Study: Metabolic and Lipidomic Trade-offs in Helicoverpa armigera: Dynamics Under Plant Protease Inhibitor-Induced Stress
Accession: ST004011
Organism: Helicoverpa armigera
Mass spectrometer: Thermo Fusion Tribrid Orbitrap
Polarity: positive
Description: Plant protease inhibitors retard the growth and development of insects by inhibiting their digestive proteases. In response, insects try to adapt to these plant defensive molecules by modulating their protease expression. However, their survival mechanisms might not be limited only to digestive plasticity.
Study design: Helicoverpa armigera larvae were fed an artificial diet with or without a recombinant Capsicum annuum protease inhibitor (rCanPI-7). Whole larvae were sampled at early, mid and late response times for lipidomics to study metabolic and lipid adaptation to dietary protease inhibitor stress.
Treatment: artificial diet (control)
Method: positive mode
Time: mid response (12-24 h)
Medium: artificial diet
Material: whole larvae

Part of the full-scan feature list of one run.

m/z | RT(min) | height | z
472.433 | 5.35 | 1.7e5 | 1
411.301 | 5.35 | 1.1e5 | 1
335.253 | 5.35 | 6.8e4 | 1
374.360 | 5.38 | 1.6e5 | 1
452.392 | 5.38 | 1.2e5 | -
416.371 | 5.38 | 1.1e5 | 1
340.355 | 5.38 | 9.7e4 | 1
579.319 | 5.38 | 6.1e4 | 1
585.473 | 5.38 | 5.7e4 | -
414.865 | 5.38 | 4.1e4 | -
438.353 | 5.38 | 3.9e4 | -
472.397 | 5.41 | 7.8e4 | 1
541.447 | 5.41 | 4.9e4 | -
419.274 | 5.47 | 1.5e5 | 1
408.366 | 5.47 | 6.8e4 | 1
634.872 | 5.47 | 4.9e4 | -
484.433 | 5.47 | 4.5e4 | -
435.248 | 5.47 | 4.4e4 | -
309.201 | 5.47 | 4.3e4 | -
391.339 | 5.47 | 3.8e4 | -
376.316 | 5.50 | 3.0e5 | 1
702.532 | 5.50 | 1.5e5 | -
496.418 | 5.50 | 1.3e5 | -
455.310 | 5.50 | 1.0e5 | 1
643.289 | 5.50 | 8.1e4 | 1
314.303 | 5.50 | 7.7e4 | -
681.394 | 5.50 | 6.9e4 | 1
394.291 | 5.50 | 5.0e4 | -
666.364 | 5.50 | 4.2e4 | -
624.844 | 5.50 | 4.0e4 | -
702.859 | 5.50 | 3.9e4 | -
428.424 | 5.50 | 3.6e4 | -
442.386 | 5.53 | 1.3e5 | 1
325.272 | 5.53 | 8.5e4 | -
638.333 | 5.53 | 7.4e4 | 1
398.433 | 5.53 | 7.1e4 | 1
717.552 | 5.53 | 4.4e4 | -
508.337 | 5.53 | 4.0e4 | 1
354.334 | 5.56 | 3.5e5 | 1
450.389 | 5.56 | 3.2e5 | 1
